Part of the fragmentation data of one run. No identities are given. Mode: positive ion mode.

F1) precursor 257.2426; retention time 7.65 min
257.2466	100
103.0754	16
117.0899	12
139.1113	9
163.0753	7
135.1149	7
131.1065	7
163.1478	6
107.0855	5
187.1664	4
125.0951	4
167.1431	4
178.1685	4
181.1569	4
97.1021	4
121.1005	4
159.1367	4
149.1288	4
201.1898	3
219.2081	3
145.1187	3
97.0629	3
95.0856	3
89.0583	3
111.0784	3
237.2185	3
177.1630	3
215.1963	3
164.1517	3
139.1420	3
180.9880	2
116.0755	2
123.1166	2
173.1550	2
199.1698	2
101.0564	2

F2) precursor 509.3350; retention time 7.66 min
239.2361	100
493.4106	80
506.3452	78
283.1733	53
485.8192	42
507.3298	42
451.3546	41
495.3596	39
507.3678	37
257.2442	35
452.3641	34
507.3519	34
245.2213	32
109.0979	30
201.1641	30
260.1398	30
101.0573	28
175.1476	28
203.0578	28
227.1376	28
391.3080	28
99.0804	27
173.1365	27
490.7991	27
109.0667	26
129.0709	26
234.0743	26
356.2507	26
491.3850	26
110.1011	25
142.0795	25
165.1243	25
167.1385	25
175.1094	25
191.1407	25
212.1323	25

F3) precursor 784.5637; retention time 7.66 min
309.2772	100
767.5446	18
310.2823	13
782.4716	8
768.5554	6
133.0876	6
441.3555	6
311.2873	6
781.4536	6
621.3495	5
209.1562	5
295.2273	5
124.1207	5
215.1341	5
95.0807	4
157.1224	4
195.1026	4
347.2940	4
407.3903	4
525.3048	4
111.1152	4
119.0807	4
184.0770	4
262.1961	4
481.2702	4
523.4128	4
734.5123	4
109.0979	4
111.0775	4
151.0784	4
211.0737	4
265.1630	4
291.2718	4
293.1369	4
297.1674	4
309.3260	4

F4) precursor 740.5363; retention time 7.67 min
309.3755	100
310.3781	24
723.7535	21
724.7580	12
311.3827	7
309.2874	5
725.7612	5
221.2080	4

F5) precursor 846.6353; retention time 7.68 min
231.2660	100
173.2076	92
405.4552	59
829.8890	59
463.5212	45
830.8964	41
232.2730	39
829.8314	37
115.1466	36
509.5031	36
842.8425	36
347.3893	34
219.2055	32
804.2829	29
175.1896	28
444.3639	28
509.3650	28
522.8356	28
233.2499	27
257.2126	27
530.5341	27
145.1464	26
121.1366	25
169.1746	25
207.0920	25
271.2427	25
752.7686	25
843.8527	25
290.3369	24
292.3079	24
608.0178	24
623.6206	24
163.1272	23
217.2198	23
282.2812	23
367.3175	23

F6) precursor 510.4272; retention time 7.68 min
493.5651	100
283.2646	29
494.5690	23
177.1668	14
405.4836	10
495.5705	7
133.1278	6
245.2181	6
508.4958	5
284.2664	5
449.5168	5
331.2698	4

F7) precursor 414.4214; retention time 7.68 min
412.4405	100
412.4936	94
411.4894	84
337.4181	42
107.1044	41
173.2046	26
201.1941	26
95.1146	25
123.1527	24
291.3092	24
133.1420	23
97.1304	22
119.1228	22
219.2113	22
263.2399	22
125.0991	21
142.0748	21
159.1679	21
371.3070	21
387.4570	21
411.4478	21
157.1373	20
393.4848	20
398.4622	20
125.1681	19
276.2798	19
283.2476	19
355.3097	19
397.4475	19
108.1211	18
117.1302	18
178.1488	18
179.1401	18
195.2340	18
212.1445	18
223.2247	18

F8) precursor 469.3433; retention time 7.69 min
449.5236	100
450.5294	61
453.4776	54
239.2244	52
133.1292	26
451.5338	17
157.1320	16
221.2050	16
466.5612	15
217.2590	14
111.1136	14
283.3514	14
467.5055	14
213.1779	13
454.4871	13
425.4684	12
383.3971	10
119.1206	10
301.0104	10
174.1401	9
323.3698	9
104.1187	9
110.1006	9
205.2562	9
274.1094	9
97.0941	8
381.3324	8
411.4533	8
464.7935	8
105.0725	8
127.1267	8
177.1492	8
191.0639	8
195.2202	8
196.1910	8
217.1906	8

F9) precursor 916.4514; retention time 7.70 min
177.1465	100
377.3131	33
678.1893	29
105.0656	27
790.2446	22
111.0785	21
183.1590	16
799.6392	14
577.4773	13
777.6548	13
378.3197	12
454.0857	11
745.5670	11
178.1489	10
509.4995	10
545.4064	10
599.4734	9
412.0632	9
106.0710	8
201.1761	8
567.1360	7
676.1968	7
899.7353	7
343.0195	7
101.0914	7
248.0094	7
399.2990	7
309.3803	7
705.5745	7
452.0958	6
902.7457	6
123.0841	6
578.4890	6
379.3214	6
546.1319	6
190.1799	6

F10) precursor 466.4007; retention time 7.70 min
449.5247	100
239.2236	36
450.5303	21
133.1265	17
177.1665	10
451.5298	8
151.1411	6
195.1763	5
221.2046	5
134.1328	5
405.4865	5
383.4194	4
452.5311	4

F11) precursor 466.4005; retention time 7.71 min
449.3826	100
239.1482	47
450.3836	23
133.0847	13
299.2960	10
177.1119	9
451.3824	8
211.2396	6
240.1515	6
119.0850	5
157.0975	4
151.0945	4

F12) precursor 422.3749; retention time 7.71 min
405.3555	100
195.1219	45
406.3590	27
133.0863	21
177.1086	13
275.2725	7
340.2884	5
109.1020	5
196.1252	5
141.1638	5
255.2631	5
212.2453	5
339.2852	5
125.1281	4
375.3194	4
299.2945	4
211.2410	4

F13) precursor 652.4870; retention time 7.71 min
309.2779	100
652.4965	61
337.1040	40
635.4697	25
310.2831	17
227.1227	13
415.2322	11
338.1057	10
636.4771	10
245.1362	7
353.3004	7
397.2233	7
319.2014	6
353.2191	5
207.2124	5
221.1376	5
637.4713	5
123.1199	5
181.9925	5
189.1121	5
247.2398	5
277.1744	5
638.4152	5
185.1321	4
233.0807	4
120.0873	4
131.1027	4
149.0546	4
182.9970	4
311.2852	4
313.2668	4
325.2685	4
338.4038	4
107.0827	4
117.0930	4
125.0973	4

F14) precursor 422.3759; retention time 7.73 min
405.3556	100
195.1214	68
406.3607	28
133.0857	15
177.1112	11
155.1796	7
196.1303	6
361.3254	6
151.0931	5
113.1298	5
299.2922	4
239.1016	4
340.2238	4
405.3061	4

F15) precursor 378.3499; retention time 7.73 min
151.0957	100
361.3300	79
133.0840	50
362.3303	19
152.1021	9
127.1478	9
299.2936	8
339.1807	7
341.3078	7
363.3402	6
107.0693	5
97.0995	5
357.1951	5
339.2222	5
125.0594	5
211.2401	4
337.1668	4
199.0294	4
337.1003	4

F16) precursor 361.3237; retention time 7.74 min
163.0750	100
105.0327	30
164.0775	17
151.0947	13
106.0365	4

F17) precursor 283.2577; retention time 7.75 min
247.2409	100
265.2517	66
149.1317	47
177.1634	39
139.1094	39
163.1475	37
135.1165	35
191.1788	32
181.1579	30
153.1271	30
109.1002	26
167.1408	26
125.0951	25
121.1006	24
111.1158	23
248.2439	21
195.1747	18
107.0864	16
137.1322	16
266.2543	16
223.2040	15
209.1908	15
111.0802	15
95.0855	14
171.1353	14
97.0989	12
205.1934	12
97.0649	11
115.0736	11
185.1507	11
157.1205	11
151.1441	9
125.1328	9
123.1177	9
164.1506	9
199.1671	7

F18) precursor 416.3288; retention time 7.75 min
143.0700	100
399.3091	86
125.0592	80
239.2358	47
381.2992	45
414.4302	32
396.4155	31
400.3134	30
416.3344	27
382.3020	19
144.0757	13
339.2817	12
97.0641	11
137.1317	8
414.3662	8
109.1024	7
413.3590	7
397.4280	7
108.0723	6
126.0627	6
116.0819	6
163.0868	6
383.3057	5
151.0222	5
161.0791	5
214.1641	5
304.1967	5
309.2735	5
96.0932	5
169.1959	5
177.0008	5
221.2217	5
241.2462	5
336.0598	5
397.4831	5
149.0254	5

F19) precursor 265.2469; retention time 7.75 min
265.2506	100
247.2406	77
149.1322	15
177.1633	15
111.1168	14
109.1007	13
95.0844	11
163.1467	11
151.1467	9
107.0859	9
125.1364	8
139.1397	8
186.1816	8
248.2420	8
191.1807	8
123.1189	7
153.1676	7
165.1668	7
112.0855	7
209.1141	7
97.1016	7
153.1258	6
183.1798	6
108.0889	6
137.1276	6
139.1045	6
154.1284	6
179.1764	6
263.1950	6
176.1528	5
113.0950	5
121.0997	5
154.9790	5
155.1845	5
227.2383	5
135.1180	5

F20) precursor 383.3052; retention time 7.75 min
381.2969	100
163.1528	57
381.3538	52
125.0605	49
95.0844	45
147.1128	45
365.3331	45
243.2099	39
342.1891	35
341.1778	34
239.2380	32
107.0866	29
261.2636	28
358.1963	28
187.1459	27
188.0036	27
190.9987	27
213.0889	27
259.2330	27
114.9728	26
195.2081	26
203.1797	26
256.0991	26
179.1818	24
220.1407	24
221.2268	24
381.1254	24
135.1144	23
143.0028	23
154.9914	23
336.1691	23
109.1007	22
125.1350	22
142.0771	22
161.1314	22
165.1637	22

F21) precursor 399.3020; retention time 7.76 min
125.0592	100
143.0690	63
239.2357	56
109.0995	26
97.0637	19
126.0635	16
381.2987	13
240.2349	12
379.2753	12
139.1471	11
397.3048	10
107.0698	10
123.1145	9
221.2216	9
365.2645	9
383.3238	8
137.1361	8
396.3741	7
257.2553	7
96.0893	6
111.1136	6
125.1353	6
133.0952	6
179.1039	6
287.2776	6
323.2421	6
119.0872	6
242.2477	6
380.2980	6
113.0590	6
115.0730	6
161.0814	6
180.1054	6
187.0292	6
339.2235	6
363.2845	6

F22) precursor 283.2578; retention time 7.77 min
247.2409	100
265.2515	45
139.1118	37
163.1467	32
135.1164	30
149.1328	26
177.1635	26
153.1272	26
167.1429	22
111.1175	20
125.0950	20
209.1873	20
191.1791	18
150.1342	17
181.1554	15
121.1007	15
107.0854	14
111.0805	13
195.1749	13
109.1005	13
115.0734	12
151.1462	11
205.1926	10
125.1312	10
248.2455	9
123.1166	9
165.1624	8
157.1219	8
213.1813	8
137.1324	8
129.0907	8
266.2554	7
283.2595	7
95.0871	7
178.1704	7
223.2048	6

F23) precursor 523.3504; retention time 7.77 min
309.2773	100
521.3452	91
310.2805	59
313.2723	47
314.2762	37
504.3948	31
211.0910	26
257.2438	23
520.3660	22
188.1182	20
311.2874	20
93.0712	18
405.3223	18
122.0781	17
131.0855	17
239.1802	17
293.8522	17
159.1124	16
169.1054	16
229.1282	16
267.2001	16
315.2766	16
485.3646	16
105.0687	15
175.1051	15
210.1130	15
250.1431	15
191.1269	15
207.1380	15
247.1398	15
249.1504	15
300.2496	15
344.2071	15
130.0712	14
133.0792	14
172.1074	14

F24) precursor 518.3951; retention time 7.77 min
483.3665	100
313.2726	97
245.1378	92
227.1273	57
484.3715	29
309.2765	27
314.2761	25
228.1291	13
246.1399	12
515.3640	7
485.3694	6
125.0958	6
481.3565	5
310.2870	5
356.3220	4
497.3617	4
225.1095	4
516.3691	4
109.1041	4
243.1231	4

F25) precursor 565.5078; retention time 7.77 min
265.2510	100
283.2611	54
266.2546	25
247.2395	24
309.2759	22
529.4999	12
109.1012	12
547.5105	10
199.1667	10
227.2009	10
248.2476	9
135.1157	8
157.1218	8
530.4998	8
185.1516	8
284.2654	8
143.1040	8
209.1884	7
191.1853	6
95.0818	6
163.1486	6
207.1008	6
93.0681	6
153.1283	6
213.1859	6
171.1421	6
228.2014	6
121.1006	5
111.1194	5
562.4199	5
563.3882	5
548.5047	5
168.1115	5
149.1301	4
267.1501	4
180.1171	4

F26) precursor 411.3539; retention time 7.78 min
393.3468	100
409.3458	87
131.0867	68
325.2864	58
375.3223	55
107.0840	52
183.1153	52
119.0854	49
145.0994	48
95.0457	41
227.1814	41
239.2370	41
146.9961	38
265.2083	38
173.1443	36
177.8934	36
244.0862	36
371.3387	36
105.0677	35
117.0685	35
157.1000	35
105.0310	33
137.1315	33
146.1175	33
187.1467	33
201.1258	33
241.1567	33
321.2008	33
359.2629	33
396.4128	33
172.0813	32
189.1613	32
205.1996	32
272.1988	32
287.0856	32
353.3297	32

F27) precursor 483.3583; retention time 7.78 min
481.3547	100
239.2359	48
362.7117	42
141.1228	41
227.1223	35
441.3297	35
467.3598	33
124.0831	31
171.0982	31
480.3368	31
286.2878	30
109.1020	29
107.0846	28
146.0935	27
480.3853	27
133.0840	26
133.1021	26
151.0760	26
177.1173	26
207.0435	26
209.1228	25
254.9455	25
434.3059	25
465.3817	25
481.8156	25
191.0088	24
313.3110	24
362.2180	24
173.1366	23
175.1015	23
193.1227	23
263.1765	23
399.2353	23
123.1194	22
125.0950	22
145.1051	22

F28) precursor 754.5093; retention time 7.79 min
311.2943	100
312.2967	31
337.1019	19
133.0848	14
365.1330	10
177.1129	9
752.5099	9
355.3193	8
752.0705	8
338.1070	8
735.5234	7
752.5578	7
460.2764	6
751.5468	6
283.2649	6
750.5800	6
377.2104	5
415.2425	5
721.4802	5
200.1306	5
366.1237	5
176.1502	5
263.1822	5
751.4584	5
131.0667	5
153.1333	5
315.1543	5
671.3764	4
713.3804	4
134.0926	4
339.2941	4
425.3943	4
702.5781	4

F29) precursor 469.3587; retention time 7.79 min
460.8456	100
469.3640	71
461.3479	46
463.3232	38
463.8206	22
348.7199	17
133.0829	14
391.3354	12
452.3319	11
461.8539	10
340.2094	10
135.1176	9
173.1340	9
411.3304	9
467.3013	9
295.2615	9
201.1601	8
124.0787	8
199.1537	8
410.3533	8
454.3539	8
151.1591	7
199.1249	7
393.2179	7
119.0872	7
243.1553	7
267.2066	7
276.1493	7
270.2997	7
319.2263	7
102.0695	7
185.1252	7
462.3471	7
188.1073	6
232.1286	6
274.1771	6

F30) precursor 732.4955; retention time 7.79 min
311.2934	100
312.2969	26
133.0861	12
177.1131	6
265.1631	5
111.1152	4
155.0979	4

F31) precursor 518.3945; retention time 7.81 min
313.2719	100
245.1373	90
227.1262	66
483.3661	42
481.3505	30
314.2737	25
243.1212	20
484.3704	17
246.1396	14
125.0946	14
482.3551	11
189.1096	9
244.1244	8
228.1296	7
500.3635	6
95.0846	6
485.3753	6
135.0797	5
315.2776	5
123.0785	5
515.3755	5
516.3641	4
97.0992	4

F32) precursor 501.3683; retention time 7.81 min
313.2729	100
245.1373	98
227.1264	79
483.3674	66
484.3694	26
481.3495	23
228.1296	22
314.2781	22
485.3712	15
246.1405	14
482.3560	11
243.1216	11
125.0942	11
171.1000	9
189.1103	9
107.0840	9
239.2391	7
95.0859	6
467.3667	5
97.0992	5
189.1614	4
315.2809	4
481.9552	4

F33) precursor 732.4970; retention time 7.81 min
311.2924	100
312.2971	20
227.1295	7
559.3510	7
221.1403	6
313.3004	6
135.1144	6
729.5093	6
729.9983	6
730.5047	6
635.4238	5
373.2606	5
171.1037	5
333.1882	5
365.1425	4
381.2346	4
132.0491	4
555.3153	4
702.9943	4
102.0732	4
121.0994	4
219.1271	4
271.0945	4
397.3881	4
459.2617	4

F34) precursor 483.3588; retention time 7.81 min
483.3652	100
481.3478	31
468.3792	8
179.1046	7
189.1082	7
227.1260	7
217.1436	7
239.2369	6
123.0796	5
125.0936	5
467.3746	5
286.2844	5
321.3112	5
427.1181	5
199.1193	5
293.2527	5
189.0410	5
203.1201	5
225.1124	5
95.0864	4
135.1190	4
307.1966	4
314.2724	4
141.1117	4
385.2982	4
465.3718	4
481.2310	4
128.1105	4
181.0816	4
252.2290	4
463.3397	4
107.0764	4
221.2187	4
281.2039	4
298.1655	4
335.2403	4

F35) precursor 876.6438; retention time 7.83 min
177.1094	100
523.3622	96
859.6358	58
840.5684	56
497.4507	54
712.6110	51
522.3429	49
97.1016	47
860.6215	47
217.1599	46
874.5350	46
234.1870	44
339.0480	44
213.1442	42
447.3043	42
143.0695	40
283.2616	40
533.9896	40
873.5665	40
561.3363	39
693.9205	39
777.5507	39
803.5436	39
123.0797	37
129.0710	37
143.1052	37
221.1479	37
269.2222	37
287.1026	37
303.1485	37
672.3919	37
125.1307	35
145.1004	35
154.1166	35
163.0768	35
171.1152	35

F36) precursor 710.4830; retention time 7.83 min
311.2935	100
365.1343	62
312.2982	26
366.1374	22
707.4293	15
133.0852	13
708.4606	7
613.4212	6
144.0772	5
708.4976	5
367.1349	4
313.2996	4

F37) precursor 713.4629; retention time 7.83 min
710.4966	100
311.2923	97
710.9998	65
711.4993	39
312.2986	21
133.0896	11
663.4821	9
227.1285	8
483.3639	8
177.1116	8
366.1483	7
367.2642	7
97.1016	7
393.2180	7
699.3885	7
189.1231	7
231.0969	7
531.3466	7
161.1150	7
276.1758	7
352.3179	7
353.3069	7
527.3486	7
552.8765	7
587.3790	7
121.1004	6
157.0702	6
228.1295	6
501.3338	6
653.5944	6
709.4559	6

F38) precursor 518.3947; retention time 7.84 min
483.3667	100
227.1272	77
245.1377	48
313.2726	41
484.3713	34
228.1303	11
125.0944	8
314.2763	6
485.3738	6
246.1393	5
97.0992	4
189.1090	4

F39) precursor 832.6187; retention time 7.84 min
815.6085	100
133.0854	50
816.6060	40
227.1266	38
483.3629	36
523.3509	31
245.1395	29
177.1083	27
411.3574	27
337.0942	26
353.2217	26
279.1876	25
309.1948	23
265.1594	22
172.9798	21
485.3680	21
261.1094	20
127.1067	20
314.3187	20
163.0718	19
184.0719	19
313.2741	19
366.0442	19
135.0776	18
153.0916	18
201.1192	18
484.3659	18
229.1517	17
313.3119	17
323.2354	17
357.3263	17
135.0938	17
310.2397	17
475.3196	17
828.6039	17
205.1144	16

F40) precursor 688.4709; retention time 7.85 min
311.2933	100
312.2974	28
133.0832	11
686.4626	10
328.3235	8
135.1146	7
679.9752	7
497.3520	6
655.4717	6
167.0679	6
329.3383	6
393.1920	6
413.2249	6
309.2724	6
365.1255	6
171.1115	5
669.4569	5
481.3547	5
227.1264	5
125.0945	5
146.0937	5
313.3055	5
685.4800	5
411.1900	4
429.2026	4
359.2181	4
109.1084	4
341.3034	4
528.4189	4

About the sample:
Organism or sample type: Homo sapiens
Instrument: maXis
Preparation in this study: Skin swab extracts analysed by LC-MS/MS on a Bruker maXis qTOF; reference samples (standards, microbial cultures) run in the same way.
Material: skin swab
Data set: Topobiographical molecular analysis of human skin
